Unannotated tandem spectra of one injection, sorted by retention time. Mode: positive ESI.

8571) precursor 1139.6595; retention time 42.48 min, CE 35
strong (>30%): 1121.607 1081.570
weak (<5%): 1082.683 1053.572 1010.563

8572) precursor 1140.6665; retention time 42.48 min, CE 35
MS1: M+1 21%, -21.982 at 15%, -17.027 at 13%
strong (>30%): 1122.612 1082.625 1081.729
medium (5-30%): 1121.750
weak (<5%): 1112.651 1011.529

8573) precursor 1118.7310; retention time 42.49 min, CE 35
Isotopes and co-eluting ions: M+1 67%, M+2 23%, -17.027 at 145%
strong (>30%): 1100.827 894.995 883.721 800.301 781.506 734.442

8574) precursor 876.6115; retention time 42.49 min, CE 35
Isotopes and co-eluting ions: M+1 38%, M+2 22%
strong (>30%): 598.298
medium (5-30%): 748.465 714.046 681.463 668.151 637.240 597.288 566.426 538.667 538.065 504.484 492.547
weak (<5%): 858.392 797.278 599.188 547.474 523.191 478.393

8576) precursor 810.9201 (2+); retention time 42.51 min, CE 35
strong (>30%): 736.570
medium (5-30%): 1221.488 1165.517 1164.540 1065.445 793.512 788.059 737.413 727.652 722.623 680.451 679.808 666.090
weak (<5%): 1222.547 1066.396 994.400 801.546 792.692

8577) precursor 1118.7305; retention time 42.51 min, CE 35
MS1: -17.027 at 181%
strong (>30%): 1032.465 1006.592 791.249 610.170
medium (5-30%): 1090.778 1050.495 752.303 650.202

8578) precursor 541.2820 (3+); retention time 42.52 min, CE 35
strong (>30%): 736.494
medium (5-30%): 525.565 509.686 491.329
weak (<5%): 680.020 497.899

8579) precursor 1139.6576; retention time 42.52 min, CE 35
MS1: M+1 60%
strong (>30%): 1121.596 1081.530
weak (<5%): 1082.567 1010.513

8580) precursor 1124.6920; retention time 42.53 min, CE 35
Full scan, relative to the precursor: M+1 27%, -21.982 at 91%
strong (>30%): 1066.593 1065.612
medium (5-30%): 1106.612 1105.640 995.640
weak (<5%): 1096.793 1095.754 1038.605 994.674

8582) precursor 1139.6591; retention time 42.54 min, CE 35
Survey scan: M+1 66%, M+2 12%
strong (>30%): 1121.547 1081.567
weak (<5%): 1111.676 1082.639 1010.496

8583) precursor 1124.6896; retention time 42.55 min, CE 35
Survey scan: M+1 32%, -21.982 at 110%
strong (>30%): 1066.606
medium (5-30%): 1106.573 1065.725 995.659
weak (<5%): 1096.453 1038.667

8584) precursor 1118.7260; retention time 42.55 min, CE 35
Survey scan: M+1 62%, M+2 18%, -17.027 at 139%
strong (>30%): 1074.835 1051.031 989.368 939.173 907.246
medium (5-30%): 645.258

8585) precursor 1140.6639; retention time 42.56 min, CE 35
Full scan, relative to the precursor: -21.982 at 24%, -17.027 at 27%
strong (>30%): 1122.606 1121.614 1082.577 1081.583
weak (<5%): 1011.631 1010.567

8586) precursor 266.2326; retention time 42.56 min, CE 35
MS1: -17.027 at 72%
strong (>30%): 237.943 202.086
medium (5-30%): 249.171 166.109
weak (<5%): 222.960 174.180 167.095 137.977

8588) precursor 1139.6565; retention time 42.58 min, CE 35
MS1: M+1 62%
strong (>30%): 1121.617 1081.515
medium (5-30%): 1010.507
weak (<5%): 1111.576 1082.531

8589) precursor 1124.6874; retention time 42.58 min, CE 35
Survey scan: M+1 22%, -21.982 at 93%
strong (>30%): 1066.609 1065.647
medium (5-30%): 1106.640 1105.620 995.569 994.581
weak (<5%): 1096.540 1038.647

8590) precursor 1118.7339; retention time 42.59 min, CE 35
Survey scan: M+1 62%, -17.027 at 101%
strong (>30%): 1034.506 1021.362 1016.474 892.579 795.572 794.169 648.514 630.530 496.688 430.444
medium (5-30%): 1090.736 1082.438 542.080

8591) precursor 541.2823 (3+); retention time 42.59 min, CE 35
strong (>30%): 736.535
medium (5-30%): 680.069 509.702 491.294
weak (<5%): 525.637 497.807

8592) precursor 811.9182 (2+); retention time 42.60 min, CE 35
strong (>30%): 737.460 736.652 680.565
medium (5-30%): 1223.548 1166.497 1165.557 1164.663 1067.524 794.462 793.710 788.969 728.444 723.147 681.428 666.759
weak (<5%): 1167.505 1066.500 802.584

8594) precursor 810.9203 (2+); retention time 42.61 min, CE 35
strong (>30%): 1164.523 736.966 736.283 680.450 679.799
medium (5-30%): 1222.562 1221.448 1165.541 1066.428 1065.401 995.465 994.465 793.178 788.122 727.797 722.626 666.991 665.985

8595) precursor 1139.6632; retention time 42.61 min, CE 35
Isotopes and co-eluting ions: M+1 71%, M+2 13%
strong (>30%): 1121.564 1081.557
weak (<5%): 1111.559 1082.642 1053.550 1010.553

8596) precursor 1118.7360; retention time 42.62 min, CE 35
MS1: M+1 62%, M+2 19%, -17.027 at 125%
strong (>30%): 1059.994 1058.742 948.586 873.365 795.551 609.227 475.350

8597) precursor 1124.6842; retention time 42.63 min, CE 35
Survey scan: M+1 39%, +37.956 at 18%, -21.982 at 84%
strong (>30%): 1066.599 1065.651
medium (5-30%): 1106.644 1105.713 995.671
weak (<5%): 1096.582 1067.684 1038.570 994.577

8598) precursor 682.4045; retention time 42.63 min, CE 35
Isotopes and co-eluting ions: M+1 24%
strong (>30%): 484.801 313.177
medium (5-30%): 664.405 483.837 466.095
weak (<5%): 285.251

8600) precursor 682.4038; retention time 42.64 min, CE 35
strong (>30%): 484.917 313.288
medium (5-30%): 664.458 638.087 584.483 520.021 484.182 452.309
weak (<5%): 466.374 456.656 382.858

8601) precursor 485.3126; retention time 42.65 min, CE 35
strong (>30%): 468.371 397.207 383.133 369.146 313.125 197.156
medium (5-30%): 372.443 357.829 357.090 353.753 343.818 340.177 336.401 299.272 275.312 263.248 214.979 211.006

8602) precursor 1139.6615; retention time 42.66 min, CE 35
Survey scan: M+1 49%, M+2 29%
strong (>30%): 1121.571 1081.540
weak (<5%): 1111.548 1053.551 1010.567

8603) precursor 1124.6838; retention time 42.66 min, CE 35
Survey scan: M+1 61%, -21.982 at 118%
strong (>30%): 1066.601 1065.564
medium (5-30%): 1106.636 1105.787 995.703
weak (<5%): 1096.689 1067.647 1038.624 994.707

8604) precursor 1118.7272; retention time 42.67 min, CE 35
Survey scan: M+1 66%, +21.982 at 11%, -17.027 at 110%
strong (>30%): 1092.896 986.370 971.489 968.475
medium (5-30%): 900.330 873.745 856.494 667.128

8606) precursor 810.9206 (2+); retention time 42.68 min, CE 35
strong (>30%): 736.552 680.026
medium (5-30%): 1221.523 1165.557 1164.537 1065.449 793.118 788.571 787.816 737.459 727.628 722.646 680.917 666.049
weak (<5%): 1222.565 994.527 801.665 794.031

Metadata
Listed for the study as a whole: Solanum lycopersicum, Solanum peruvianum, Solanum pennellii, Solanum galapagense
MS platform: LTQ-FT (Thermo Fisher Scientific)
This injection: tissue: fruit; cultivar: LA0716; organism: Solanum pennellii
Dataset: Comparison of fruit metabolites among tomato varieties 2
